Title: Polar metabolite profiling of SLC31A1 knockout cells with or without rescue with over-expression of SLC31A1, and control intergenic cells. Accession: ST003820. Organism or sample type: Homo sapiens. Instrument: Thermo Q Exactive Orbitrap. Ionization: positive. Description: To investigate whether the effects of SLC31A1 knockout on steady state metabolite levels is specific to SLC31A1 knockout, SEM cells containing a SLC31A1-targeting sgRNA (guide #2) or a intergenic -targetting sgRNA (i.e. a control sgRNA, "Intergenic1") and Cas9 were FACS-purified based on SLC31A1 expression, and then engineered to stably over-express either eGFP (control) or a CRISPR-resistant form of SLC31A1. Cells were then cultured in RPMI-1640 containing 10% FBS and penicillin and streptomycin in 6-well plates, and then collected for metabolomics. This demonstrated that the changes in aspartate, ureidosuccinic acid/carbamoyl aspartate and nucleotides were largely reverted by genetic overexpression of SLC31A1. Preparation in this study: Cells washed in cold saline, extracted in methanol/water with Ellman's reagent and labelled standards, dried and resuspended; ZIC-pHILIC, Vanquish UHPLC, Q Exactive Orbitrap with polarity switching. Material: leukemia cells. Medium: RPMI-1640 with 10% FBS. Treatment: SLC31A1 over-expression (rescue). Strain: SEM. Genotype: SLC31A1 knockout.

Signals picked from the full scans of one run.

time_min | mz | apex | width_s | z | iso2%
4.12 | 444.080 | 3.2e5 | 22 | - | -
4.12 | 179.081 | 3.2e5 | 17 | - | -
4.12 | 479.033 | 3.0e5 | 27 | - | -
4.12 | 363.047 | 3.0e5 | 22 | - | -
4.12 | 187.098 | 2.9e5 | 35 | - | -
4.12 | 230.102 | 2.9e5 | 35 | - | -
4.12 | 219.124 | 2.8e5 | 16 | - | -
4.12 | 180.113 | 2.8e5 | 27 | - | -
4.12 | 295.049 | 2.6e5 | 24 | - | -
4.12 | 184.097 | 2.6e5 | 91 | - | -
4.12 | 194.092 | 2.6e5 | 44 | - | -
4.12 | 189.123 | 2.6e5 | 46 | - | -
4.12 | 154.050 | 2.4e5 | 27 | - | -
4.12 | 199.119 | 2.3e5 | 16 | - | -
4.14 | 336.023 | 2.7e6 | 95 | - | -
4.14 | 180.087 | 1.3e6 | 37 | - | -
4.14 | 112.050 | 1.2e6 | 17 | - | -
4.14 | 410.941 | 6.4e5 | 54 | - | -
4.14 | 354.120 | 4.5e5 | 49 | - | -
4.14 | 259.115 | 4.3e5 | 24 | - | -
4.14 | 469.202 | 3.4e5 | 30 | - | -
4.14 | 188.078 | 2.9e5 | 25 | - | -
4.14 | 158.038 | 2.8e5 | 17 | - | -
4.14 | 95.024 | 2.5e5 | 10 | - | -
4.14 | 321.065 | 2.2e5 | 21 | - | -
4.14 | 192.087 | 2.0e5 | 16 | - | -
4.17 | 217.104 | 2.3e6 | 25 | - | -
4.17 | 249.130 | 4.7e5 | 25 | - | -
4.17 | 113.034 | 4.7e5 | 13 | - | -
4.17 | 138.055 | 4.1e5 | 21 | - | -
4.17 | 159.087 | 2.3e5 | 14 | - | -
4.17 | 251.114 | 2.3e5 | 27 | - | -
4.20 | 309.065 | 7.5e5 | 21 | - | -
4.20 | 238.180 | 5.7e5 | 22 | - | -
4.20 | 256.047 | 5.1e5 | 17 | - | -
4.20 | 87.055 | 4.2e5 | 41 | - | -
4.20 | 89.071 | 3.8e5 | 21 | - | -
4.20 | 134.117 | 3.3e5 | 24 | - | -
4.20 | 162.102 | 3.0e5 | 24 | - | -
4.20 | 113.090 | 2.9e5 | 19 | - | -
4.20 | 156.113 | 2.9e5 | 14 | - | -
4.20 | 140.053 | 2.9e5 | 41 | - | -
4.20 | 75.055 | 2.5e5 | 17 | - | -
4.20 | 127.098 | 2.4e5 | 17 | - | -
4.22 | 147.088 | 4.8e5 | 17 | - | -
4.25 | 314.092 | 1.3e6 | 27 | - | -
4.25 | 180.077 | 8.5e5 | 22 | - | -
4.25 | 429.319 | 2.9e5 | 68 | - | -
4.25 | 449.969 | 2.5e5 | 49 | - | -
4.28 | 335.106 | 1.4e6 | 71 | 1 | -
4.28 | 74.060 | 7.8e5 | 24 | - | -
4.28 | 230.066 | 4.4e5 | 35 | - | -
4.28 | 222.079 | 3.9e5 | 40 | - | -
4.28 | 161.056 | 3.6e5 | 19 | - | -
4.28 | 127.032 | 3.4e5 | 19 | - | -
4.28 | 473.345 | 2.6e5 | 51 | - | -
4.28 | 457.239 | 2.2e5 | 35 | - | -
4.30 | 143.027 | 5.7e5 | 16 | - | -
4.30 | 228.093 | 3.5e5 | 43 | - | -
4.33 | 481.048 | 1.5e6 | 11 | - | -
4.33 | 448.977 | 9.8e5 | 56 | - | -
4.33 | 161.038 | 3.9e5 | 14 | - | -
4.33 | 158.081 | 2.1e5 | 27 | - | -
4.36 | 299.196 | 2.7e6 | 59 | - | -
4.36 | 456.236 | 8.2e5 | 83 | - | -
4.36 | 196.133 | 5.6e5 | 52 | - | -
4.36 | 107.060 | 3.5e5 | 32 | - | -
4.36 | 124.051 | 2.4e5 | 27 | - | -
4.36 | 136.056 | 2.4e5 | 8 | - | -
4.38 | 73.076 | 3.5e6 | 6 | - | -
4.38 | 210.134 | 1.8e6 | 25 | 1 | -
4.38 | 259.202 | 1.5e6 | 6 | - | -
4.38 | 168.011 | 1.3e6 | 95 | - | -
4.38 | 97.076 | 1.3e6 | 6 | - | -
4.38 | 154.097 | 7.1e5 | 6 | - | -
4.38 | 199.983 | 4.6e5 | 98 | - | -
4.38 | 251.183 | 4.6e5 | 30 | - | -
4.38 | 335.016 | 3.9e5 | 22 | - | -
4.38 | 364.990 | 3.6e5 | 10 | - | -
4.38 | 351.010 | 3.3e5 | 6 | - | -
4.38 | 344.228 | 2.5e5 | 33 | - | -
4.38 | 168.149 | 2.2e5 | 48 | - | -
4.41 | 357.202 | 6.5e5 | 56 | - | -
4.41 | 137.059 | 6.2e5 | 16 | - | -
4.41 | 112.039 | 5.3e5 | 13 | - | -
4.41 | 181.058 | 4.6e5 | 14 | - | -
4.41 | 204.134 | 3.8e5 | 16 | - | -
4.41 | 187.071 | 3.3e5 | 17 | - | -
4.41 | 219.142 | 2.0e5 | 29 | - | -
4.43 | 141.113 | 5.0e5 | 25 | - | -
4.43 | 262.201 | 2.9e5 | 16 | - | -
4.43 | 136.057 | 2.1e5 | 11 | - | -
4.43 | 184.206 | 2.0e5 | 29 | - | -
4.46 | 250.180 | 2.5e6 | 33 | - | -
4.46 | 257.077 | 2.4e6 | 54 | - | -
4.46 | 215.212 | 1.5e6 | 25 | 1 | -
4.46 | 457.201 | 5.5e5 | 30 | - | -
4.46 | 869.946 | 4.2e5 | 102 | - | -
4.46 | 246.097 | 4.0e5 | 40 | - | -
4.46 | 247.115 | 3.6e5 | 22 | - | -
